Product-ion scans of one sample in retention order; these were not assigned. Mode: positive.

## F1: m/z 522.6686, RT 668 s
184.890 37
210.034 25
219.123 29
226.953 54
269.300 25
270.242 30
270.313 25
311.298 25
320.864 28
325.145 25
385.177 47
388.877 25
455.316 100
456.291 26
457.282 25
485.286 47
493.540 28
520.344 39

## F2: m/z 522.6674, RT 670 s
158.967 21
184.890 21
215.089 28
240.266 21
270.279 21
271.325 26
282.317 20
320.865 21
388.850 43
419.739 26
427.191 21
455.313 100
456.312 21
507.404 20
519.558 29
520.183 23
520.260 26
520.571 37

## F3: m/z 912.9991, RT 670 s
158.969 12
226.950 36
227.958 9
243.949 9
265.963 9
300.862 9
300.969 9
331.170 9
494.564 100
495.568 39
498.906 15
541.835 9
572.219 9
578.275 9
582.225 9
672.517 9
862.275 9
909.634 15

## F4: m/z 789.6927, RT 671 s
110.036 37
175.957 37
226.951 100
237.102 33
247.832 35
301.944 38
342.139 32
362.930 56
414.209 33
491.383 33
515.890 36
518.333 34
583.886 35
652.853 55
721.506 33
786.641 36
787.423 31
787.580 52

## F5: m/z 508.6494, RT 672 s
192.041 31
226.947 42
283.122 27
301.181 27
400.916 38
436.991 29
437.239 38
439.148 43
439.242 30
441.295 100
442.299 30
466.488 28
469.317 68
470.335 57
492.558 38
496.802 27
505.560 27
506.554 41

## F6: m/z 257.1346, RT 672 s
95.084 86
163.149 71
225.088 69
255.217 100

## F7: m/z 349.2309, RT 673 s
142.126 32
223.091 36
307.261 32
311.155 35
333.255 40
347.124 30
347.166 100
347.228 50
347.293 32

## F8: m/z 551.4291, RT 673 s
122.099 47
226.951 61
240.268 34
250.253 41
254.286 34
265.964 66
270.318 35
282.312 38
401.923 38
416.905 52
426.225 34
427.252 35
443.177 36
470.247 40
481.255 100
511.086 34
548.588 79
549.341 59

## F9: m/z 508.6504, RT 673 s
109.100 39
145.827 44
158.959 39
166.126 38
254.280 39
261.131 39
265.961 39
270.986 42
284.291 54
307.906 51
370.166 38
373.215 53
419.750 40
441.296 44
443.277 41
469.326 100
470.327 61
505.451 39

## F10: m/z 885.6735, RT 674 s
158.963 44
167.099 31
174.140 39
226.952 97
294.938 39
430.908 50
441.297 87
454.199 36
455.309 60
460.228 32
469.325 100
548.463 37
815.508 32
825.531 61
826.530 57
827.515 35
882.568 41
885.671 46

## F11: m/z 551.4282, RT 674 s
122.103 81
142.933 70
186.090 73
188.060 69
226.951 77
253.176 70
269.302 67
283.184 80
298.351 69
299.345 75
319.135 77
331.169 83
414.049 72
465.240 81
471.170 78
481.266 100
492.546 69
509.543 81

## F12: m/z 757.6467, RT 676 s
158.963 37
171.029 41
178.006 34
226.950 65
226.992 34
235.162 37
265.954 55
285.136 37
301.207 33
353.916 34
469.947 40
472.362 34
556.778 40
568.386 35
623.767 34
652.422 34
673.402 38
755.457 100

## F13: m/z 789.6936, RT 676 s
129.989 49
205.157 33
226.953 100
231.106 35
243.942 55
245.116 37
301.224 38
312.043 35
322.192 37
357.173 42
430.911 40
447.904 37
498.907 57
596.877 35
634.884 39
651.859 42
786.554 34
787.450 46

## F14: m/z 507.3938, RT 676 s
130.161 29
134.089 24
171.058 24
226.954 26
240.144 24
252.249 25
254.284 25
301.068 24
307.162 27
342.203 29
437.234 100
439.140 34
441.290 37
442.298 24
469.327 79
483.385 24
505.319 26
505.602 30

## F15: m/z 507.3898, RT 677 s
155.064 35
215.083 31
256.295 33
370.963 29
436.956 31
437.230 85
438.234 32
441.293 90
442.347 32
459.220 31
469.331 100
470.325 49
492.551 31
496.303 32
504.494 34
505.298 31
505.366 36
505.506 29

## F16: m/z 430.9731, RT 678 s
133.086 4
143.126 4
144.107 5
158.963 25
162.047 4
182.895 5
226.951 100
227.956 6
317.123 4
320.858 8
362.920 9
368.232 4
415.251 8
428.232 4
428.434 5
429.170 4
429.270 10
429.324 18

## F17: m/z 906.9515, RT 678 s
158.964 21
226.951 100
227.955 13
228.953 13
362.921 38
430.914 17
449.918 12
455.314 12
469.332 14
494.565 37
498.897 16
566.886 12
702.866 24
770.858 28
771.485 13
903.565 42
904.568 31
904.671 12

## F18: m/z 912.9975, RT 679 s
107.071 11
158.963 16
226.950 56
266.997 11
283.268 10
353.157 11
469.333 16
470.352 11
494.565 100
495.573 49
572.918 11
594.810 11
634.234 11
636.287 11
909.557 12
909.649 21
910.558 13
910.648 18

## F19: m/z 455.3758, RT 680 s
184.894 68
250.873 47
257.098 45
260.064 42
312.138 42
317.898 42
320.867 45
349.199 52
352.283 74
391.188 52
399.325 42
413.265 100
435.227 42
452.482 66
452.526 42
453.212 68
453.230 52
453.282 58

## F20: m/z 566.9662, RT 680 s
158.963 51
197.979 18
199.123 17
226.949 92
282.317 21
294.939 19
362.924 100
363.923 28
427.873 17
430.912 74
498.308 16
498.909 23
522.571 22
535.288 16
547.512 17
564.596 24
565.337 47
565.372 19

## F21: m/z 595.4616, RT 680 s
140.083 46
225.212 58
226.950 70
252.875 40
309.129 43
320.857 42
341.177 42
341.357 40
362.921 100
363.936 43
430.906 41
437.276 50
458.943 42
511.854 45
525.285 64
526.289 44
551.360 40
564.403 43

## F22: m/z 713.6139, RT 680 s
129.991 98
135.005 85
158.966 85
219.170 49
226.946 75
243.946 52
255.922 55
283.266 65
294.937 51
352.797 50
388.845 50
453.842 57
487.339 51
513.940 51
585.487 50
648.828 55
649.442 61
711.425 100

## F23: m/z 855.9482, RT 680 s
217.045 32
226.953 100
285.244 38
306.169 34
317.168 30
357.165 30
430.909 44
431.916 38
437.188 40
441.301 69
476.271 34
487.326 31
557.381 31
693.482 33
716.518 36
745.435 38
853.583 33
853.697 30

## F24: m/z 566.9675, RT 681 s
158.964 18
226.951 100
262.256 8
294.940 50
312.287 11
362.926 95
363.928 11
430.916 52
431.913 10
498.896 8
498.997 7
510.550 12
520.579 9
532.369 9
537.579 9
564.357 10
564.606 16
565.323 7

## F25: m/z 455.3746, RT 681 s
111.044 60
129.989 42
159.009 63
177.107 45
181.943 43
251.131 65
253.157 45
274.864 54
388.849 48
411.009 48
419.236 62
434.990 66
451.530 63
452.518 71
453.221 54
453.281 100
453.795 43
453.838 49

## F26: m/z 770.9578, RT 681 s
158.965 25
175.031 9
217.154 9
224.198 9
226.950 100
231.052 9
252.872 9
270.982 9
298.925 10
351.192 9
362.923 30
430.913 44
494.553 11
498.902 45
566.885 16
634.873 14
732.394 8
769.447 14

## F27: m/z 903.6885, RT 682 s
226.951 100
243.943 13
294.938 13
362.922 26
363.934 17
430.911 41
441.302 16
457.318 12
469.331 15
498.900 14
566.887 15
607.279 14
634.884 21
661.301 15
702.860 36
789.467 14
800.667 13
901.590 19

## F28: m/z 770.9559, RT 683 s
158.963 19
217.078 8
226.951 100
239.085 8
265.961 17
362.927 28
401.937 10
430.914 48
469.921 9
498.900 41
499.904 20
566.893 31
567.889 10
634.872 22
635.864 8
702.877 12
767.516 8
768.550 14

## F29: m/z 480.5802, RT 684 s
184.038 14
209.033 14
226.950 16
256.259 34
258.274 13
267.967 19
277.014 15
279.107 14
286.715 13
308.189 14
367.167 19
408.767 14
433.876 13
441.296 100
441.478 14
442.295 41
442.465 15
451.236 14

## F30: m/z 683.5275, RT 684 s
150.129 56
158.966 58
200.114 51
221.078 49
275.112 46
294.862 55
305.161 51
379.920 68
459.879 49
487.314 53
551.329 50
595.888 49
597.336 49
614.341 100
619.516 69
663.444 58
680.482 54
681.385 60

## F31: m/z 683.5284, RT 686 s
139.068 41
209.082 40
226.952 100
253.868 37
325.052 35
342.352 34
345.001 48
359.038 35
371.259 47
411.104 37
413.225 35
461.161 37
493.578 40
597.320 58
615.334 35
619.523 42
650.439 35
681.631 50

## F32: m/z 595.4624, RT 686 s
158.961 50
243.121 46
282.317 73
356.092 50
362.919 70
416.013 45
436.480 43
456.829 46
469.238 43
492.545 46
515.885 45
528.879 55
545.691 64
548.479 46
556.557 45
570.749 58
592.588 49
593.364 100

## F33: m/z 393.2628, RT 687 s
107.964 40
120.987 32
171.136 35
209.102 33
217.061 27
226.952 100
243.938 27
252.035 26
256.962 36
265.971 30
298.321 30
324.053 25
328.157 29
349.178 27
390.265 26
390.332 27
391.134 41
391.201 22

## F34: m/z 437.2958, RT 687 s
142.088 67
144.097 73
148.963 58
158.962 60
165.012 60
191.182 82
207.132 67
242.935 90
253.066 65
320.858 68
357.155 70
361.137 92
368.038 68
372.164 62
375.273 97
434.289 55
435.218 77
435.286 100

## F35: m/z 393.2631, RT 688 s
158.962 100
165.068 40
167.962 46
186.160 48
191.099 40
193.115 53
226.953 60
254.877 56
265.964 41
329.264 59
339.023 45
361.284 45
391.145 70
391.208 49
391.322 51

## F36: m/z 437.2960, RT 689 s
129.996 60
151.144 55
172.127 44
211.008 49
217.010 61
243.120 85
243.940 48
267.046 50
301.221 54
315.159 46
320.872 62
371.168 48
372.175 45
374.264 54
393.317 50
434.277 45
435.220 76
435.287 100

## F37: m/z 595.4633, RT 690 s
122.094 39
155.067 27
158.961 31
184.892 32
201.075 25
226.949 50
362.922 40
388.853 30
396.373 23
430.920 25
455.246 24
469.343 24
478.524 24
525.286 100
525.434 36
526.295 43
593.395 42
593.508 40

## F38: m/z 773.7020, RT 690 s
158.963 26
165.009 8
226.954 67
235.160 8
257.162 10
286.172 9
351.136 9
362.928 16
392.204 8
392.949 8
430.912 19
498.899 22
499.898 12
537.921 9
566.882 10
770.862 9
771.485 100
771.634 9

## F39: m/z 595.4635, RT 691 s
136.966 38
217.101 49
223.141 41
226.957 99
282.319 43
337.025 42
355.246 41
357.143 54
362.928 61
388.866 38
469.314 41
525.290 100
526.288 65
527.231 41
537.308 38
548.295 43
550.418 40
586.447 42

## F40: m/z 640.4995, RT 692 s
108.080 57
122.100 57
158.964 57
214.121 54
226.952 100
283.268 47
289.921 47
310.173 49
339.166 60
435.331 47
437.239 49
469.349 49
496.826 46
549.354 49
559.291 48
591.305 48
637.399 62
637.467 80

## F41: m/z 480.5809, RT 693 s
110.096 11
127.146 19
189.014 10
190.055 10
228.233 23
241.197 10
256.270 30
276.163 11
284.828 11
303.120 12
317.658 11
326.340 17
342.123 11
438.462 10
441.299 100
442.304 17
478.276 20
478.781 11

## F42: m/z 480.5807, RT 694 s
124.112 20
127.155 26
135.120 33
187.195 28
210.115 23
232.976 21
256.261 47
257.085 28
257.126 22
257.263 37
284.293 21
305.705 24
354.379 21
440.280 22
441.294 100
477.309 24
478.332 21
478.486 21

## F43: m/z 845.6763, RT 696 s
218.083 11
226.950 27
265.966 10
301.184 11
461.228 13
495.585 10
499.935 11
509.239 10
517.257 85
518.254 47
549.271 11
603.291 100
604.301 52
605.294 11
810.518 10
843.513 18
843.595 11
844.073 11

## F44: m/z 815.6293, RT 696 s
135.007 71
150.122 66
165.016 68
200.949 73
226.949 98
253.067 65
254.071 65
280.993 65
294.942 67
362.927 100
395.234 63
540.894 57
579.313 85
616.785 62
738.509 60
806.969 63
813.509 60
813.653 90

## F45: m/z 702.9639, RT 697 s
158.961 53
226.951 92
294.949 12
324.269 10
361.936 10
362.927 37
364.929 11
401.952 11
430.912 100
431.920 13
498.901 26
535.267 10
566.887 22
634.877 15
670.984 12
699.387 15
700.388 18
701.386 18

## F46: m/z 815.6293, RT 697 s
133.984 35
150.125 33
158.966 47
184.988 34
222.123 33
226.949 100
228.956 40
265.985 31
270.970 35
362.933 34
430.912 43
463.475 38
472.896 34
515.324 36
715.567 32
780.842 36
813.469 33
813.557 32

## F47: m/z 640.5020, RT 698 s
202.973 59
226.949 65
227.956 92
273.176 56
282.313 100
296.335 65
310.311 58
362.959 56
441.302 55
469.341 55
477.242 55
493.294 59
537.590 54
553.295 81
569.322 71
570.306 54
606.387 71
607.382 59

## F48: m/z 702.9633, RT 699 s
137.131 7
158.963 23
165.013 8
226.950 56
333.947 14
362.924 24
363.179 7
364.937 8
430.911 100
431.915 11
467.322 12
498.895 11
566.883 24
643.872 9
653.263 8
698.984 7
699.384 10
701.396 21

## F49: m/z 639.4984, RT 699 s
170.090 66
216.927 47
226.948 86
255.230 46
282.955 45
283.256 100
311.297 57
326.966 47
336.950 54
467.339 54
484.240 51
486.810 57
558.347 47
591.843 47
607.451 48
637.380 48
637.523 72
637.883 52

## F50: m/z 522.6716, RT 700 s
218.124 30
226.946 27
252.871 37
254.875 25
255.873 27
270.312 60
372.123 25
396.102 32
450.506 27
465.530 29
476.365 32
478.548 29
480.514 100
481.521 32
519.353 36
519.847 27
520.562 49
521.171 32

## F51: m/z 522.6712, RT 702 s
172.097 32
173.822 35
199.167 37
217.103 32
268.309 38
270.313 90
271.319 41
320.870 48
436.485 32
455.270 32
455.311 40
464.514 38
480.515 76
503.344 44
506.434 31
519.563 63
520.348 37
520.573 100

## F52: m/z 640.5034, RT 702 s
97.067 47
148.079 37
175.954 39
183.032 37
226.954 100
274.026 41
294.940 72
310.273 47
311.294 51
352.804 47
395.200 37
455.326 73
464.904 37
498.912 44
569.073 37
569.317 60
627.444 41
638.688 42

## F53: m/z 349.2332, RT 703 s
160.136 54
223.174 46
301.901 43
331.270 67
345.771 47
346.841 43
347.169 100
349.235 58

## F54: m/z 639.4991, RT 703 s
108.083 62
216.093 47
226.951 81
243.955 58
255.238 51
271.070 51
283.256 70
327.766 67
331.176 53
346.945 49
362.939 59
379.267 47
432.930 53
444.353 51
485.793 48
534.602 50
547.265 49
569.317 100

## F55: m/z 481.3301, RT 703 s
155.148 28
212.234 24
231.254 24
246.114 21
257.104 23
257.267 21
312.327 24
346.990 23
359.119 22
415.183 21
435.234 27
441.297 100
442.301 67
443.316 26
444.290 22
478.235 25
479.215 26
479.568 21

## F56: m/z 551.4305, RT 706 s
108.081 29
130.159 52
254.285 35
269.307 24
282.319 34
283.316 27
284.286 24
369.863 25
465.531 23
481.263 100
482.270 27
493.575 24
503.250 28
507.264 26
508.549 33
543.385 28
548.597 24
549.376 26

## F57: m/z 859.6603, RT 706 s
120.993 24
158.969 22
166.056 22
226.952 100
313.288 26
362.925 37
420.895 22
441.294 31
523.294 23
563.311 23
583.875 36
603.541 23
702.883 23
757.575 37
855.663 26
857.525 30
857.603 23
859.657 23

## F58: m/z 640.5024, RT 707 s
48.032 57
108.079 100
190.101 67
223.093 57
226.946 55
239.088 52
311.302 56
312.317 57
372.174 57
469.917 55
513.282 59
515.907 81
553.296 65
569.313 91
570.327 66
571.321 76
624.422 56
638.444 60

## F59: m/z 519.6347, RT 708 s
177.106 45
188.106 53
197.081 38
197.976 45
226.953 41
227.886 43
271.273 36
322.159 43
381.297 40
385.227 42
469.934 37
485.289 39
491.587 43
503.300 89
516.511 87
517.227 58
517.370 100
517.515 65

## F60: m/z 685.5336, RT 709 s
149.039 7
150.128 8
165.013 8
242.924 7
256.960 7
257.103 7
362.927 18
397.918 7
435.275 7
463.300 8
554.489 7
568.379 7
619.525 13
620.545 8
623.456 10
664.455 7
671.630 9
683.431 100

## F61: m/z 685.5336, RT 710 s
123.112 7
150.127 15
158.963 8
162.802 8
179.031 6
197.978 7
226.953 14
375.193 6
396.934 7
454.294 6
557.407 8
596.515 7
619.528 9
620.527 11
664.461 10
682.426 9
683.430 100
683.559 7

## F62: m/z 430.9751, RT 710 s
61.992 8
136.107 5
149.022 6
158.964 10
160.964 5
205.764 5
220.213 6
226.952 100
227.955 8
245.097 6
289.100 5
294.939 8
311.298 5
319.219 5
415.259 5
423.269 6
429.276 11
429.318 17

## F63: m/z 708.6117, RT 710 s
383.144 14
439.202 28
440.208 15
495.265 100
496.266 57
497.274 14
540.329 12
551.326 43
552.327 14
607.387 24
608.395 19
663.450 74
664.455 48
665.464 19
705.363 10
705.462 11
705.802 10
706.464 8

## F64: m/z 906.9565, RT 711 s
158.964 15
226.952 100
227.952 12
245.098 13
245.137 10
277.257 10
313.182 10
362.924 44
430.912 19
494.569 17
520.253 13
566.884 23
626.275 9
634.878 18
702.865 15
770.851 14
903.562 25
904.568 37

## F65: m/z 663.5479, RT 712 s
125.098 30
179.103 29
226.950 38
265.968 26
311.295 28
327.083 30
362.928 100
383.136 38
430.912 35
439.204 85
440.201 33
452.214 27
495.266 96
496.268 49
551.332 37
598.899 26
607.385 71
661.519 27

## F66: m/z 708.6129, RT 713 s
226.948 3
383.137 4
439.201 18
440.211 7
441.206 2
495.266 85
496.268 23
497.270 4
551.326 37
552.331 12
553.334 5
607.391 21
608.393 7
609.388 2
663.453 100
664.456 46
665.458 14
666.462 3

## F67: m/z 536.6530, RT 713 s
254.285 48
256.259 34
265.960 99
282.315 59
284.295 63
285.301 52
289.791 35
458.950 34
467.791 41
473.048 34
494.564 45
495.527 58
521.132 38
522.564 42
533.252 36
533.322 36
533.380 100
533.469 36

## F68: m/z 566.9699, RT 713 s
90.974 18
129.986 13
158.965 44
226.950 56
227.952 16
237.076 13
272.112 13
294.877 13
294.939 42
312.288 24
362.925 100
363.931 14
430.911 56
498.903 23
552.504 13
563.536 14
564.525 16
565.348 23

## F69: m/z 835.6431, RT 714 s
173.078 100
174.082 8
174.181 4
175.083 5
176.142 9
223.128 3
226.950 33
227.913 4
294.942 5
430.915 6
444.364 4
498.900 4
566.887 12
634.873 8
685.425 3
702.864 5
702.921 5
770.856 5

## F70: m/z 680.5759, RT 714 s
226.951 5
311.294 6
383.154 7
384.140 6
439.203 27
440.204 16
495.265 76
496.269 32
497.264 8
551.326 28
552.332 13
553.325 8
607.393 11
663.450 100
664.458 37
665.465 20
677.765 6
678.493 7

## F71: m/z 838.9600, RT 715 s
148.004 8
173.077 100
174.081 17
175.122 12
176.121 11
178.161 10
226.951 85
227.951 10
229.146 9
294.937 10
362.924 11
425.376 8
430.911 12
566.887 25
634.876 8
685.440 8
702.862 22
771.481 10

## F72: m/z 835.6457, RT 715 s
158.129 4
158.960 6
171.059 4
172.178 3
173.078 100
174.081 6
174.126 7
175.118 4
176.129 6
226.951 31
294.949 6
362.926 10
430.918 4
566.886 17
685.433 7
702.865 14
833.574 4
833.706 4

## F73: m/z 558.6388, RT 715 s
105.881 74
132.989 91
136.124 68
160.966 60
187.062 71
216.923 100
226.953 91
284.903 60
324.828 63
354.899 58
363.161 77
376.134 77
508.396 83
524.508 60
555.314 66
556.355 94
556.435 71
558.643 83

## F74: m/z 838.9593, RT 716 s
173.077 100
174.081 16
175.077 13
176.140 14
226.950 87
294.935 12
362.926 22
431.914 12
498.914 11
505.327 10
566.893 34
634.878 13
635.894 10
685.435 21
702.866 34
703.867 11
770.841 12
771.492 16

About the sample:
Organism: Cyanobacteria
MS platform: maXis
Study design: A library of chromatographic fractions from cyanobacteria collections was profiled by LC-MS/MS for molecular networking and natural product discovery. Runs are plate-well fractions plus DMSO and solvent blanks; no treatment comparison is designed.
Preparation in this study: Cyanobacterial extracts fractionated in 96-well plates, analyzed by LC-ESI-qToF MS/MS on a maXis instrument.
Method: LC-ESI-qToF MS/MS, maXis
Title: Cyanobacteria
